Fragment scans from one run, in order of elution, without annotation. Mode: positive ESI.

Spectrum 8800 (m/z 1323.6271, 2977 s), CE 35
656.205	14
819.263	46
879.060	27
880.078	36
992.154	20
1079.101	39
1090.977	100
1142.586	33
1190.942	66
1282.697	18
1308.736	87

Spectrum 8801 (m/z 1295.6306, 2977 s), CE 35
549.740	43
951.868	48
965.822	91
1060.649	57
1126.749	100
1163.667	64
1200.646	32
1273.331	35
1277.444	21

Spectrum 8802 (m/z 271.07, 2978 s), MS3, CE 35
144.929	7
148.971	29
153.027	39
158.991	10
187.096	7
197.061	5
215.125	100
225.120	10
229.060	5
243.085	48
253.101	26

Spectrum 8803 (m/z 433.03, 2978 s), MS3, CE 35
271.106	100

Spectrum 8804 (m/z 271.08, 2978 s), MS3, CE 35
145.014	7
149.057	31
152.933	39
159.096	8
187.060	5
197.092	4
203.100	5
215.068	100
225.080	9
229.192	5
243.125	39
253.144	32

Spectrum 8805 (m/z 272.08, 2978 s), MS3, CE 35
149.029	19
149.990	12
152.872	28
153.984	24
159.099	6
160.093	7
161.971	4
177.040	4
188.032	6
215.294	12
216.176	100
226.063	8
228.259	6
230.214	5
244.142	53
254.102	30

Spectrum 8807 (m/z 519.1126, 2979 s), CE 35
271.106	100
272.098	19
433.033	11

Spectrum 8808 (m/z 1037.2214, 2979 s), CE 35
512.490	13
539.096	17
590.501	10
698.154	28
787.442	48
788.388	33
833.404	11
879.926	100
905.579	92
908.616	44
963.942	47
988.723	10
996.713	96
1012.667	27
1018.992	16

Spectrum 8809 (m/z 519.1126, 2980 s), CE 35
271.149	88
272.121	100
273.118	38
434.064	15
435.079	7

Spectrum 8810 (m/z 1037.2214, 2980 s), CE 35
416.230	9
425.104	7
425.977	17
660.603	20
674.208	13
682.502	39
722.039	4
732.148	17
774.465	14
793.224	78
899.970	22
909.447	10
910.611	28
920.769	34
955.519	40
1019.607	49
1026.684	100

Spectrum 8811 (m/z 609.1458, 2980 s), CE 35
361.397	8
374.869	7
410.068	5
429.397	7
433.071	6
447.390	6
467.457	8
479.263	5
534.042	6
543.957	19
549.402	5
562.450	9
568.049	26
572.663	22
576.189	11
577.392	4
584.732	5
586.105	6
590.098	13
591.286	100
592.316	10

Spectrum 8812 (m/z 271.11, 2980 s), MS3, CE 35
148.923	30
152.893	37
159.009	9
187.081	5
215.033	100
216.157	5
225.038	8
229.109	6
243.060	31
253.070	20

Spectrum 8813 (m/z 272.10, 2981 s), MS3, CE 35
149.027	19
149.961	17
152.979	18
154.060	15
198.165	7
204.020	9
215.942	100
226.072	13
230.062	5
244.099	36
254.036	23

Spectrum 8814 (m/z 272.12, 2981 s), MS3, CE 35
145.941	5
148.968	31
149.953	23
153.009	40
154.007	51
155.031	7
160.083	7
188.118	9
198.144	5
215.052	27
216.081	100
217.140	25
226.096	19
227.077	4
243.021	6
244.085	36
245.130	16
254.117	25
255.168	11

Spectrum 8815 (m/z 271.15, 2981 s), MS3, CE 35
133.891	4
149.001	31
150.079	7
152.903	47
154.012	12
159.078	5
215.133	100
216.059	44
225.046	9
226.164	7
243.101	32
244.126	23
253.093	16
254.196	11

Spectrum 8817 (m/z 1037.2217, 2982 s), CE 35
520.469	61
540.238	100
563.787	48
771.113	57
908.586	45
927.074	19
940.209	52

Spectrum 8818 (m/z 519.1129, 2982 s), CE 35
271.088	98
272.111	66
273.076	100
435.191	16
503.197	6

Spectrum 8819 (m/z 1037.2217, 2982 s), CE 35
424.136	10
446.715	8
660.516	12
661.414	6
699.587	4
766.540	11
792.628	5
809.197	10
873.877	22
875.595	4
880.648	4
900.702	10
908.855	100
910.036	42
910.787	12
915.854	8
919.272	11
964.469	11
968.130	6
993.950	6
1020.841	48

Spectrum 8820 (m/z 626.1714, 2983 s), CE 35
176.960	14
181.058	23
292.017	8
341.192	14
387.330	28
391.027	6
409.945	19
411.043	33
415.026	92
419.217	15
421.018	7
427.239	8
429.284	6
437.146	6
456.150	10
476.130	8
491.483	6
494.349	15
496.985	6
502.782	10
512.813	6
519.555	7
536.206	10
553.522	8
562.144	12
564.381	11
585.039	22
589.813	14
591.179	100
594.413	6
601.325	16
607.242	20
608.337	66
609.110	22
611.115	22
616.646	38

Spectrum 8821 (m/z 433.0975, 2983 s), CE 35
163.090	11
270.993	100
275.315	33
291.154	9
301.058	12
311.026	4
346.877	6
351.324	9
352.922	21
365.151	38
383.363	5
387.207	9
389.345	12
395.941	8
397.263	12
398.275	6
401.199	8
414.359	28
415.393	12
424.300	4

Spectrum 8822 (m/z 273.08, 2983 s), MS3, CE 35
146.197	5
147.061	12
148.930	14
150.929	14
152.996	100
153.978	9
154.828	25
170.935	6
178.970	17
189.130	13
215.100	20
215.985	9
217.115	70
226.999	9
230.128	5
231.146	7
245.140	21
255.186	23

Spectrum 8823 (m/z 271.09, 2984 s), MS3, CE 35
149.005	21
149.941	10
153.014	56
153.967	10
156.517	6
157.273	5
160.043	5
202.913	6
215.122	100
216.035	48
225.038	18
226.038	12
228.988	5
243.104	38
244.202	21
253.031	26
254.252	21

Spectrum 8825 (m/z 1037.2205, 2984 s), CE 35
276.859	8
416.431	6
600.272	5
731.274	5
782.504	6
788.760	20
807.576	24
907.544	9
908.715	100
918.826	41
919.443	17
930.072	20
955.469	28
960.758	8
963.338	27
992.344	7
1005.015	30

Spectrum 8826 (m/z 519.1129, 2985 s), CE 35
271.078	74
272.138	58
273.074	100
435.066	12
485.028	4
503.129	9

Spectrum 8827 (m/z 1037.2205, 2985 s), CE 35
871.362	8
874.065	5
883.422	6
892.300	7
908.938	100
909.983	31
913.639	14
919.996	14
1005.610	21

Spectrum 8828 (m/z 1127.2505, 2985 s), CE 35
758.324	25
852.458	18
926.447	57
944.472	71
992.720	35
1013.831	19
1064.064	96
1082.138	13
1097.590	21
1103.496	100

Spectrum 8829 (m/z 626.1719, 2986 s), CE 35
176.850	6
181.186	7
314.134	5
360.048	23
397.464	7
402.830	20
410.892	21
415.020	100
432.470	23
433.384	18
436.361	8
437.213	6
454.941	10
458.049	4
487.579	6
497.567	8
503.184	9
508.299	23
513.988	17
553.524	9
576.272	13
584.818	64
589.249	27
590.535	65
591.329	31
595.452	18
604.412	4
607.279	33
608.273	68
609.097	53

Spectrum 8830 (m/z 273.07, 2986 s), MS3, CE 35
146.881	13
149.020	5
152.954	100
154.970	7
160.940	4
179.070	23
188.066	5
215.344	6
216.338	4
217.148	24
231.112	4
245.179	12

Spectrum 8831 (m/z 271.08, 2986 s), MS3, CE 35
144.967	25
149.017	66
152.980	85
153.920	14
159.095	6
159.989	15
174.022	7
187.108	12
188.171	5
197.143	11
200.966	6
215.196	100
216.158	57
225.062	21
226.981	5
228.129	6
229.006	11
243.162	55
244.169	40
253.043	20
254.177	17

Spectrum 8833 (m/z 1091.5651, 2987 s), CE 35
325.058	8
342.895	6
420.982	6
433.031	5
451.354	9
487.070	19
534.114	8
573.135	62
590.569	10
594.253	8
595.322	44
637.157	12
640.279	5
679.100	8
717.059	6
735.155	7
739.411	4
757.080	10
785.138	6
797.844	4
799.108	51
841.791	22
843.035	100
845.464	8
866.327	6
908.973	8
959.927	5
961.278	8
987.244	15
1003.291	6
1005.077	99
1047.109	29
1060.646	5
1072.884	51
1073.525	7

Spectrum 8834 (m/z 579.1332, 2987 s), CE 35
273.221	60
297.762	4
315.172	39
331.224	4
338.917	5
361.280	5
363.174	6
366.932	12
381.191	11
385.272	7
411.169	9
417.278	12
432.178	14
441.194	25
447.225	11
449.432	4
456.873	5
481.681	5
485.764	11
518.266	5
525.028	7
542.648	15
543.323	26
560.286	6
561.238	100
569.122	15
570.052	5

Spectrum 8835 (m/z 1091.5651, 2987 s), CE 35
397.059	7
421.363	8
469.468	8
573.061	63
574.217	18
595.581	26
596.373	35
638.283	13
646.024	5
704.529	11
757.474	16
800.145	39
808.161	5
832.654	6
843.995	42
1004.073	12
1006.138	100
1030.034	32
1073.131	6
1074.305	45

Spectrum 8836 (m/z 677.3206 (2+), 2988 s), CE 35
271.161	15
280.868	16
345.270	28
397.223	39
417.734	35
437.520	22
454.997	28
471.020	23
494.797	25
497.252	27
515.485	31
529.644	9
540.453	11
555.295	25
569.332	25
584.157	50
604.843	21
613.072	13
627.401	10
631.158	15
635.359	21
640.264	18
645.349	44
653.817	33
659.046	34
660.082	29
665.815	44
717.883	14
732.775	100
770.626	11
824.775	15
845.160	58
852.603	15
934.688	40
948.398	32
949.293	20

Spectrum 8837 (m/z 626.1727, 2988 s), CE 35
180.931	14
207.246	8
238.906	5
258.170	11
305.245	13
319.269	9
373.255	17
376.264	19
411.153	35
414.866	100
432.060	12
471.053	51
485.290	20
486.268	5
491.329	7
500.483	21
513.518	7
558.596	7
565.438	7
584.901	72
590.442	68
591.157	100
593.154	18
594.090	24
595.208	16
607.909	73
608.684	76
614.531	29

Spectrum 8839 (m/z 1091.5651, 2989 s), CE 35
298.779	15
331.336	11
348.283	14
385.152	14
397.278	8
573.074	27
595.087	8
637.071	9
732.109	8
734.303	14
746.740	5
793.175	8
842.397	40
843.041	100
866.958	11
901.229	5
919.273	20
967.486	31
987.275	37
1005.148	22
1046.727	32

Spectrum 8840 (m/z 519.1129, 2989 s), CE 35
271.068	50
272.177	64
273.098	100
297.209	6
315.230	7
339.148	4
381.054	7
434.056	4
435.170	4
485.075	11
503.118	18

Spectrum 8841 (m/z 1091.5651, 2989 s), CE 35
341.780	10
384.871	8
397.278	5
406.417	6
415.127	11
428.318	12
475.735	8
487.148	20
555.260	7
571.809	8
573.096	25
574.160	13
590.865	6
595.272	14
631.810	15
647.826	10
661.090	9
757.098	5
776.179	10
799.499	6
800.480	5
825.948	5
842.572	43
843.441	26
844.105	100
944.176	15
948.421	6
962.224	6
993.680	10
996.003	16
1006.186	60
1030.431	5
1031.731	7
1047.924	24
1049.127	5
1073.877	20

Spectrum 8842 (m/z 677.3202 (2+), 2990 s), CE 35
229.856	21
297.013	30
345.102	8
375.486	84
451.545	20
460.366	19
497.488	17
515.375	74
518.557	18
554.516	12
572.272	21
591.146	26
603.135	63
615.343	29
617.314	38
630.967	22
633.050	25
633.706	10
636.126	12
640.705	9
645.292	13
650.877	16
659.066	100
660.001	44
666.511	32
711.252	72
717.455	9
812.854	16
927.299	40
1016.551	16
1075.145	13
1192.436	6

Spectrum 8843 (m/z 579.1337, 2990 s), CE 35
168.133	6
177.076	8
194.946	16
201.179	6
235.048	7
271.986	9
273.173	69
285.227	5
307.342	7
315.059	37
331.102	5
339.008	15
367.105	9
384.975	16
399.199	16
411.255	8
416.408	4
417.222	7
439.225	5
441.234	4
450.388	4
490.078	18
499.586	6
516.391	5
524.737	7
525.360	16
535.712	5
543.361	73
560.560	42
561.291	100

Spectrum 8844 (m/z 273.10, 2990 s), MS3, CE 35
147.074	9
152.918	100
179.011	22
231.152	5

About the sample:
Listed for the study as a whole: food metagenome, blank sample
Instrument: LTQ-FT (Thermo Fisher Scientific)
Sample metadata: organism: food metagenome; food: Tofu
Project: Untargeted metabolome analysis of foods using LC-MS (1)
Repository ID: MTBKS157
